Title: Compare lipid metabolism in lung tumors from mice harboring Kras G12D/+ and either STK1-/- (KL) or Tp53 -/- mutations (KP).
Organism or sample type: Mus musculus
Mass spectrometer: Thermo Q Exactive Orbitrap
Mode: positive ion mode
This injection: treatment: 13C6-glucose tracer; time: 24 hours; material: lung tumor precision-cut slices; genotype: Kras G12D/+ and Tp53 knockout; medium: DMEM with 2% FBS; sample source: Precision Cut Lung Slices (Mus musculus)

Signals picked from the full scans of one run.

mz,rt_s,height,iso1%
258.110,92,1.2e8,10
261.120,92,6.2e7,6
351.001,103,6.3e6,-
302.019,103,6.9e6,4
433.004,104,1.2e7,-
268.998,104,4.2e7,-
515.007,105,8.6e6,-
280.092,105,9.1e7,9
296.066,105,7.2e7,9
283.102,105,4.2e7,5
260.928,106,5.8e6,-
299.076,107,3.4e7,5
540.205,109,8.2e6,-
537.195,110,8.3e6,17
362.095,112,6.5e6,10
284.972,112,1.7e7,7
378.212,304,1.2e7,19
365.277,337,1.6e7,19
343.295,339,1.7e8,21
293.208,344,5.9e6,16
301.285,351,2.9e7,19
285.290,354,7.7e6,17
275.258,356,9.1e6,18
355.214,356,6.8e6,18
512.415,357,5.8e6,29
468.389,357,8.5e6,26
319.284,358,1.3e7,19
460.293,358,1.3e7,22
336.310,358,1.2e7,20
424.363,358,1.0e7,23
416.267,358,8.4e6,20
504.320,358,8.1e6,24
380.337,358,1.0e7,21
363.310,358,5.9e6,20
399.250,373,3.2e7,20
267.172,373,2.1e7,14
372.310,376,2.2e7,23
468.308,378,1.1e7,26
279.159,378,6.2e6,18
596.355,380,9.1e6,32
371.327,383,1.0e8,23
268.263,383,1.1e7,18
610.371,383,1.6e7,32
393.308,383,8.1e6,22
416.337,388,6.7e6,26
468.308,389,3.8e7,25
471.318,389,1.3e7,31
555.292,390,5.8e6,27
638.402,392,9.9e6,33
398.326,393,1.2e7,26
332.331,397,7.3e6,25
329.316,400,1.7e7,21
497.334,404,1.1e7,24
494.324,405,4.0e7,27
516.306,405,6.1e6,26
666.434,405,3.6e7,37
688.415,405,8.9e6,36
424.342,410,2.0e7,27
520.340,411,1.3e7,28
523.349,411,8.8e6,24
544.340,412,1.1e7,30
448.342,413,6.3e6,30
487.355,413,1.8e7,25
502.293,417,1.1e7,28
568.339,421,1.4e7,31
542.322,421,6.3e6,27
520.340,422,4.8e7,30
544.339,422,3.9e7,30
523.349,422,3.0e7,24
547.349,422,1.7e7,27
400.342,427,1.7e8,26
526.292,427,1.3e7,28
478.292,427,8.9e6,26
502.292,427,3.6e7,28
496.340,428,9.7e7,28
499.349,428,2.7e7,25
518.321,428,8.3e6,28
580.360,435,6.3e6,30
346.274,435,8.1e6,24
594.376,436,1.5e7,33
399.358,436,8.2e6,25
583.323,438,1.0e7,29
496.340,440,3.8e8,27
499.348,440,1.1e8,25
509.382,440,8.5e6,-
511.389,440,8.5e6,34
507.376,440,6.8e6,-
521.331,443,7.7e6,25
526.313,443,7.1e6,28
518.321,443,2.7e7,26
426.357,444,3.7e7,27
522.355,444,6.7e6,26
622.407,446,1.3e7,32
457.302,446,7.2e6,20
454.292,447,2.7e7,24
636.423,452,6.7e6,35
522.355,455,3.1e7,30
525.365,455,1.6e7,24
638.439,456,8.7e6,35
417.336,457,6.2e6,31
480.308,461,1.4e7,27
650.439,462,3.8e7,37
420.332,462,2.6e7,24
704.447,462,1.1e7,39
502.326,468,8.3e6,26
480.345,469,4.4e7,26
515.386,469,3.3e7,28
482.360,469,2.3e7,27
537.368,469,7.2e6,26
473.339,474,1.1e7,25
438.298,475,6.5e7,23
440.312,476,1.2e7,23
460.279,476,5.8e6,25
524.371,486,9.6e6,29
637.305,487,1.2e8,36
654.331,487,9.2e7,37
659.286,488,1.1e7,37
524.371,499,6.7e7,29
527.380,499,2.0e7,26
546.353,499,1.4e7,29
518.369,505,1.2e7,31
543.418,528,1.5e7,30
771.646,554,9.3e6,49
823.657,581,5.8e6,59
697.655,618,8.8e6,50
675.674,618,2.0e8,50
884.542,621,6.1e6,54
523.471,634,1.0e7,38
738.573,638,9.7e6,40
788.542,639,8.6e6,43
679.500,640,6.4e6,40
676.490,640,6.3e6,39
854.537,641,2.1e7,48
552.496,643,1.5e7,32
738.526,643,1.3e7,41
721.500,643,7.5e6,44
623.502,644,6.0e7,46
900.557,644,4.9e7,52
549.487,644,4.6e7,39
883.531,644,3.1e7,52
626.512,644,2.1e7,43
903.567,644,1.7e7,45
886.541,644,1.1e7,43
852.558,646,3.0e7,46
835.531,646,3.0e7,52
599.502,646,9.6e7,43
876.558,646,5.5e7,50
859.531,646,4.5e7,49
602.512,646,4.1e7,37
879.568,647,2.3e7,44
862.541,647,1.8e7,48
705.515,647,1.5e7,38
838.541,647,9.1e6,40
855.568,647,9.0e6,40
722.531,648,1.2e7,41
725.542,648,9.0e6,38
812.542,650,2.0e7,47
717.553,650,1.1e7,47
818.562,650,9.3e6,44
795.515,650,8.2e6,49
702.505,650,9.8e6,49
770.562,651,2.3e7,38
788.542,651,1.5e7,44
794.562,651,9.4e6,39
575.503,652,1.5e8,39
578.512,652,6.0e7,35
764.542,652,5.6e7,42
747.516,652,3.4e7,43
753.536,652,1.4e7,36
608.464,652,1.3e7,33
771.516,652,7.5e6,47
783.546,652,6.2e6,-
590.553,652,5.8e6,41
902.574,653,1.6e7,52
885.547,653,1.1e7,51
625.518,654,2.1e7,40
628.528,654,1.3e7,43
905.584,654,9.1e6,42
888.557,654,6.5e6,48
1227.756,655,1.2e7,61
675.542,656,3.5e7,41
568.534,657,1.1e7,39
878.574,658,1.3e7,-
861.547,658,1.1e7,-
601.518,658,4.1e7,40
604.528,658,1.6e7,38
790.557,658,1.2e7,45
780.537,660,1.1e8,43
689.542,661,4.8e7,69
685.529,661,4.4e7,-
688.539,661,3.8e7,-
697.568,661,2.3e7,64
701.582,661,1.8e7,54
869.552,661,1.1e7,51
705.595,661,7.5e6,26
678.506,661,1.9e8,41
681.515,661,1.3e8,50
687.535,661,5.0e7,-
686.532,661,4.0e7,-
684.525,661,3.9e7,-
693.555,661,3.6e7,51
855.651,661,1.2e7,46
609.523,661,9.1e6,45
845.552,663,1.3e7,47
585.523,663,1.0e7,40
551.503,665,7.0e7,38
554.512,665,3.6e7,34
740.542,665,1.8e7,41
723.515,665,1.0e7,42
746.562,665,9.7e6,32
854.574,666,1.3e7,50
701.558,666,2.3e8,43
837.547,666,1.4e7,44
710.614,667,7.1e7,45
577.518,670,1.4e8,40
580.528,670,6.4e7,35
772.578,670,2.1e7,40
755.552,670,1.1e7,39
590.561,670,8.1e6,51
594.575,670,6.4e6,31
766.558,671,4.8e7,45
749.531,671,2.6e7,46
592.568,671,7.9e6,43
715.557,672,2.0e7,-
713.551,672,1.7e7,-
717.564,672,1.7e7,51
716.561,672,1.5e7,-
704.521,673,2.5e8,43
707.531,673,1.1e8,46
651.533,673,4.2e7,47
911.562,673,2.0e7,53
714.554,673,1.9e7,-
712.547,673,1.9e7,-
710.541,673,1.8e7,-
711.544,673,1.7e7,-
654.543,673,1.1e7,45
928.589,673,3.4e7,56
931.599,673,9.6e6,49
809.562,673,8.2e6,42
806.552,674,3.5e7,49
891.576,674,1.3e7,43
731.530,674,1.1e7,41
883.599,674,9.0e6,-
728.521,675,6.5e7,44
689.558,675,5.1e7,43
907.599,675,3.5e7,45
866.573,675,8.7e6,43
904.589,676,1.3e8,57
880.590,676,2.6e7,47
627.534,676,2.2e8,44
887.563,676,9.6e7,52
603.534,676,6.4e7,45
630.543,676,5.7e7,39
606.544,676,2.7e7,39
890.573,676,2.7e7,-
863.563,676,2.2e7,53
719.569,677,8.2e7,41
693.599,677,1.4e7,42
620.565,677,7.9e6,41
910.609,677,6.7e6,37
778.537,678,3.9e7,49
781.547,678,2.4e7,49
695.531,678,2.1e7,48
692.521,679,4.2e7,44
862.623,679,8.4e6,51
762.526,680,1.4e7,43
754.537,680,8.3e7,46
757.546,680,6.8e7,45
792.573,680,1.0e7,51
763.567,680,8.6e6,66
761.560,680,7.5e6,-
767.580,680,6.2e6,47
762.563,680,6.2e6,-
531.407,680,6.0e6,30
733.547,682,2.2e8,43
741.573,682,2.4e7,54
737.560,682,2.1e7,73
745.587,682,1.3e7,30
839.552,682,8.2e6,-
798.593,682,7.7e6,51
653.550,682,7.5e6,42
716.521,682,5.9e6,41
730.537,682,3.0e8,45
836.542,682,4.2e7,54
664.527,684,8.9e6,42
750.563,684,7.9e6,42
812.542,684,9.3e7,50
788.542,684,3.4e7,49
688.490,684,6.8e6,41
596.565,685,1.3e7,43
808.568,687,5.0e7,-
804.552,687,3.4e7,51
807.562,687,1.7e7,-
632.559,687,8.8e6,51
811.578,687,6.3e6,37
629.549,687,4.2e7,40
906.605,687,2.6e7,52
889.579,687,1.8e7,51
762.505,688,6.7e6,46
780.552,688,6.5e7,48
783.562,688,5.4e7,45
723.568,688,3.9e7,41
718.537,688,3.9e7,42
721.547,688,1.3e7,35
756.552,689,1.3e8,47
759.562,689,1.2e8,40
738.505,691,1.6e7,45
1459.119,691,8.4e6,91
703.574,691,1.7e9,44
1406.140,691,5.6e7,89
725.555,691,1.4e7,40
711.599,691,1.4e7,45
715.612,691,1.4e7,42
1462.128,691,9.9e6,73
709.592,691,9.0e6,55
714.504,692,9.5e6,43
857.577,692,8.1e6,45
854.567,692,1.0e7,54
1409.103,693,2.6e7,94
719.580,695,1.2e8,58
716.570,695,9.8e7,-
723.593,695,5.8e7,56
731.620,695,4.8e7,47
730.617,695,3.1e7,-
833.577,695,1.4e7,-
706.537,695,1.2e9,42
709.546,695,4.3e8,48
717.573,695,1.2e8,-
715.566,695,1.1e8,-
718.576,695,9.4e7,-
714.563,695,9.3e7,-
713.560,695,9.0e7,-
712.556,695,8.4e7,-
1412.067,695,4.9e7,91
1415.077,695,4.6e7,80
735.633,695,2.0e7,27
830.568,695,1.5e7,51
727.606,696,4.7e7,69
728.518,696,8.0e6,-
834.581,697,7.3e6,-
747.562,698,8.4e6,52
655.565,698,7.4e6,49
788.521,698,5.9e6,56
744.552,699,1.4e7,48
809.578,699,3.6e7,43
806.568,699,3.0e7,56
605.549,699,1.4e7,38
608.559,699,7.0e6,45
785.578,700,6.5e7,46
782.568,700,6.1e7,51
738.645,700,2.1e7,49
696.495,700,1.7e7,47
764.521,700,1.2e7,-
814.559,700,1.1e7,58
729.590,701,1.8e7,46
525.536,701,1.4e7,36
543.547,701,1.1e7,34
740.557,701,8.2e6,37
1438.083,701,1.6e7,75
740.521,701,8.6e6,-
790.558,702,7.8e7,50
1441.093,702,1.3e7,69
755.629,703,1.2e7,69
759.642,703,1.1e7,57
753.622,703,9.1e6,-
754.625,703,7.7e6,-
748.605,703,2.7e7,-
739.575,703,2.6e7,-
750.612,703,1.3e7,-
752.618,703,8.1e6,-
1464.098,704,1.6e8,87
754.534,704,1.5e7,-
1437.135,704,6.2e6,95
743.588,705,5.7e7,-
751.615,705,1.5e7,-
744.592,705,5.4e7,-
742.585,705,4.8e7,-
732.553,706,2.5e9,45
735.562,706,6.2e8,41
705.589,706,1.8e8,45
745.595,706,6.2e7,67
741.581,706,3.9e7,-
740.578,706,3.5e7,-
749.608,706,3.2e7,-
755.538,706,6.2e6,10
693.515,706,7.1e6,50
690.506,707,3.8e7,44
717.590,708,1.2e7,47
1538.114,709,3.0e7,88
819.611,709,1.7e7,66
817.604,709,1.5e7,82
806.568,709,5.3e8,52
809.578,709,2.5e8,47
815.597,709,1.1e7,-
816.601,709,1.1e7,-
823.624,709,8.5e6,33
813.590,709,8.2e6,-
814.594,709,7.7e6,-
1615.139,709,7.3e6,84
1612.129,709,6.8e6,104
